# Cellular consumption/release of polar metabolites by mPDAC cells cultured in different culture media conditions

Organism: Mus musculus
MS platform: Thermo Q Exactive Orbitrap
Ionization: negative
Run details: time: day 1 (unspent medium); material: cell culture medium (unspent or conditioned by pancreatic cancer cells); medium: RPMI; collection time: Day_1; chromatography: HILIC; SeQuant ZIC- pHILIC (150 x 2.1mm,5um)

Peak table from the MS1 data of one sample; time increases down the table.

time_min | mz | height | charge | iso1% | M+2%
10.12 | 144.030 | 3.2e4 | - | - | -
10.12 | 309.027 | 3.0e4 | - | - | -
10.12 | 140.073 | 2.8e4 | - | - | -
10.12 | 181.046 | 2.6e4 | - | - | -
10.12 | 293.012 | 2.0e4 | - | - | -
10.12 | 257.035 | 2.0e4 | - | - | -
10.12 | 196.078 | 2.0e4 | - | - | -
10.14 | 378.957 | 1.9e5 | 1 | 13 | -
10.14 | 302.975 | 1.3e5 | - | - | -
10.14 | 270.105 | 1.3e5 | - | - | -
10.14 | 209.936 | 9.7e4 | - | - | -
10.14 | 260.982 | 8.5e4 | - | - | -
10.14 | 324.046 | 4.5e4 | - | - | -
10.14 | 166.063 | 4.5e4 | - | - | -
10.14 | 123.057 | 3.5e4 | - | - | -
10.14 | 456.934 | 2.4e4 | - | - | -
10.14 | 209.016 | 2.3e4 | - | - | -
10.16 | 234.923 | 4.3e4 | - | - | -
10.16 | 317.003 | 3.5e4 | - | - | -
10.16 | 299.975 | 3.1e4 | - | - | -
10.16 | 172.967 | 2.7e4 | - | - | -
10.16 | 156.945 | 2.4e4 | - | - | -
10.16 | 103.004 | 2.2e4 | - | - | -
10.16 | 192.913 | 2.1e4 | - | - | -
10.18 | 286.914 | 1.3e5 | - | - | -
10.18 | 313.933 | 6.9e4 | - | - | -
10.18 | 233.926 | 6.8e4 | - | - | -
10.18 | 288.911 | 5.7e4 | - | - | -
10.18 | 277.966 | 2.6e4 | - | - | -
10.18 | 298.916 | 2.4e4 | - | - | -
10.18 | 117.930 | 2.2e4 | - | - | -
10.20 | 94.978 | 1.2e5 | - | - | -
10.20 | 310.904 | 9.3e4 | - | - | -
10.20 | 397.007 | 4.9e4 | - | - | -
10.20 | 292.893 | 3.5e4 | - | - | -
10.20 | 207.038 | 3.3e4 | - | - | -
10.20 | 188.941 | 3.2e4 | - | - | -
10.20 | 184.969 | 2.8e4 | - | - | -
10.20 | 77.970 | 2.4e4 | - | - | -
10.22 | 138.060 | 5.0e4 | - | - | -
